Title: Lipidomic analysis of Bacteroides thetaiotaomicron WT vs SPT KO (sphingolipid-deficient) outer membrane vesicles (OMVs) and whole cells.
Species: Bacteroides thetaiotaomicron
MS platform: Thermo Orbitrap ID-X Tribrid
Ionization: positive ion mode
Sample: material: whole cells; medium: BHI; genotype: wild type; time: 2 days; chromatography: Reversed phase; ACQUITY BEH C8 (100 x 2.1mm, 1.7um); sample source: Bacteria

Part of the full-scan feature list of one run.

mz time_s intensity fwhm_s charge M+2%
717.314 254 7.8e4 2 - -
357.147 255 4.4e5 3 1 4
415.183 255 3.4e5 2 1 -
448.244 255 3.1e5 4 1 -
335.165 255 2.9e5 2 1 -
419.118 255 2.8e5 3 1 -
383.157 255 2.1e5 3 1 -
487.105 255 1.8e5 3 1 -
433.133 255 1.7e5 3 1 -
501.121 255 1.5e5 3 1 -
563.091 255 1.4e5 3 - -
680.333 255 1.4e5 2 1 -
443.178 255 1.3e5 2 - -
685.288 255 1.3e5 2 1 -
401.167 255 1.2e5 2 1 -
330.210 255 1.1e5 2 - -
753.275 255 1.0e5 2 - -
669.323 255 1.0e5 2 - -
691.305 255 8.8e4 2 - -
591.064 255 8.7e4 3 1 -
429.289 255 8.4e4 2 - -
510.214 255 8.1e4 4 1 -
549.076 255 7.9e4 3 1 -
776.385 255 7.8e4 2 - -
442.194 255 7.8e4 3 1 -
605.079 255 7.7e4 3 1 -
527.130 255 7.5e4 2 - -
798.366 255 7.4e4 3 - -
255.280 255 2.2e5 2 1 -
356.280 255 1.3e5 2 1 -
451.144 255 1.1e5 3 1 -
268.264 256 3.1e5 2 1 -
424.364 256 1.2e5 2 1 -
497.272 256 1.1e5 3 1 -
369.125 256 9.7e4 3 - -
504.320 256 7.7e4 2 - -
409.343 256 7.5e4 2 - -
488.358 256 4.1e5 5 - -
532.384 256 3.6e5 5 - -
393.309 256 3.3e5 2 1 -
576.411 256 2.1e5 5 - -
279.279 256 1.8e5 2 1 -
664.463 256 8.8e4 5 - -
431.324 256 7.8e4 2 - -
311.219 256 3.7e5 3 1 -
271.227 256 7.6e4 5 - -
309.204 257 1.8e5 2 - -
199.169 257 1.2e5 3 - -
400.879 258 2.3e5 8 - -
242.949 258 2.0e5 13 - -
653.406 258 1.8e5 2 2 -
675.920 258 8.2e4 2 - -
269.138 258 5.7e5 2 1 -
296.921 258 2.8e5 4 - -
228.933 258 2.5e5 177 - -
631.894 258 2.5e5 2 - -
352.319 258 2.1e5 2 - -
631.393 258 1.9e5 3 - -
779.376 258 1.2e5 2 2 -
288.922 258 1.0e5 3 - -
512.379 258 1.0e5 2 - -
225.221 258 9.5e4 2 - -
474.884 258 9.3e4 4 - -
512.416 258 9.2e4 2 - -
420.912 258 8.5e4 9 - -
577.415 258 8.3e4 5 - -
256.906 258 8.0e4 3 - -
428.911 258 7.6e4 6 - -
427.306 258 7.5e4 2 - -
754.544 259 5.8e5 2 1 -
587.367 259 4.0e5 2 2 -
444.332 259 3.6e5 2 1 -
609.379 259 2.7e5 2 2 -
312.326 259 2.0e5 2 - -
400.306 259 2.0e5 2 - -
414.895 259 1.7e5 7 - -
620.437 259 1.6e5 2 - -
489.362 259 1.6e5 3 - -
312.253 259 1.5e5 3 - -
487.185 259 1.4e5 2 - -
214.918 259 1.3e5 4 - -
458.348 259 1.1e5 2 - -
343.212 259 1.0e5 3 - -
383.279 259 1.0e5 3 - -
454.851 259 9.5e4 3 - -
728.581 259 9.4e4 2 - -
434.275 259 8.6e4 3 - -
284.937 259 8.4e4 3 - -
544.853 259 8.0e4 3 - -
262.217 259 7.7e4 5 - -
399.286 259 4.5e5 2 1 -
543.340 259 3.8e5 3 2 -
565.353 259 2.5e5 3 2 -
546.400 259 2.4e5 2 1 -
439.278 259 2.4e5 2 - -
1024.620 259 2.2e5 3 - -
980.594 259 1.9e5 3 1 -
455.243 259 1.5e5 2 - -
590.426 259 1.5e5 3 - -
523.230 259 1.4e5 2 - -
533.388 259 1.3e5 5 - -
556.442 259 1.1e5 4 - -
496.898 259 8.7e4 3 - -
370.263 259 8.5e4 3 - -
521.327 260 3.9e5 2 - -
499.314 260 2.6e5 2 2 -
502.374 260 2.3e5 3 1 -
310.310 260 1.6e5 4 - -
297.046 260 8.6e4 2 - -
298.310 260 7.8e4 4 - -
936.568 260 2.2e5 3 1 17
477.301 260 1.8e5 2 2 -
546.212 260 1.0e5 2 - -
559.288 260 8.8e4 3 - -
448.244 260 5.2e5 3 1 -
408.251 260 3.4e5 2 1 -
892.542 260 3.3e5 2 1 -
464.209 260 2.2e5 3 1 -
470.225 260 2.2e5 2 1 -
532.196 260 2.1e5 3 1 -
510.214 260 1.9e5 3 - -
524.230 260 1.2e5 2 - -
455.288 260 9.3e4 2 2 -
600.183 260 9.2e4 2 - -
608.182 260 8.3e4 2 - -
848.516 261 3.6e5 3 1 -
804.490 261 3.4e5 3 1 16
541.277 261 2.2e5 2 1 -
760.463 261 2.8e5 3 1 17
716.437 261 2.6e5 3 1 12
390.285 261 2.1e5 2 1 -
500.277 261 1.5e5 2 1 -
395.241 261 1.2e5 3 1 -
324.251 261 8.7e4 2 - -
343.224 261 8.1e4 2 - -
672.411 262 2.0e5 3 1 12
628.385 262 1.5e5 3 1 -
848.631 262 1.0e5 4 - -
354.262 262 9.1e4 2 - -
281.211 262 8.8e4 9 - -
339.158 262 7.9e4 3 - -
584.358 262 1.1e5 3 1 -
484.267 263 1.7e5 3 1 -
527.305 263 1.3e5 2 1 -
306.277 264 1.8e5 2 1 -
267.229 264 1.4e5 2 - -
428.301 264 1.2e5 3 - -
452.277 264 8.1e4 3 - -
322.272 264 3.3e5 2 1 -
472.327 264 2.2e5 3 1 -
300.290 264 1.8e5 3 1 -
498.304 264 1.0e5 2 - -
718.158 264 8.5e4 3 - -
478.224 265 4.9e5 3 1 -
546.212 265 4.8e5 3 1 5
484.241 265 4.4e5 3 1 5
524.230 265 3.5e5 3 1 -
516.353 265 2.9e5 3 1 -
538.245 265 2.6e5 2 1 -
608.182 265 2.3e5 3 1 -
560.227 265 2.2e5 3 1 -
879.547 265 2.2e5 2 1 -
321.204 265 1.9e5 4 1 -
614.199 265 1.7e5 3 1 -
622.198 265 1.7e5 3 1 -
917.494 265 1.4e5 2 1 -
422.267 265 1.3e5 3 - -
520.312 265 1.2e5 2 1 -
628.215 265 1.2e5 3 1 -
690.185 265 1.2e5 3 1 -
459.251 265 1.1e5 2 2 -
676.170 265 1.0e5 3 1 -
901.529 265 8.3e4 2 1 -
939.476 265 8.0e4 2 1 -
552.229 265 7.8e4 3 1 -
293.209 265 5.6e5 2 1 -
604.406 265 2.5e5 3 1 -
560.379 265 2.4e5 3 1 -
648.432 265 1.8e5 3 1 -
267.195 265 1.3e5 3 - -
281.295 265 9.1e4 3 - -
563.202 265 7.6e4 3 - -
326.378 265 7.5e4 2 - -
330.264 266 3.5e5 2 1 -
285.242 266 1.6e5 3 - -
312.253 266 1.5e5 2 1 -
352.246 266 1.1e5 2 - -
297.082 266 1.1e5 2 - -
692.458 266 9.6e4 3 1 -
336.287 267 4.1e5 2 1 -
353.266 267 2.6e5 2 - -
314.305 267 1.8e5 3 - -
243.178 267 1.0e5 2 - -
270.279 267 8.0e4 2 - -
294.240 267 2.8e5 3 1 -
272.258 267 2.7e5 4 1 -
402.358 268 3.0e5 3 1 -
305.269 268 1.3e5 3 - -
349.295 268 1.4e5 3 - -
454.374 268 1.4e5 3 1 -
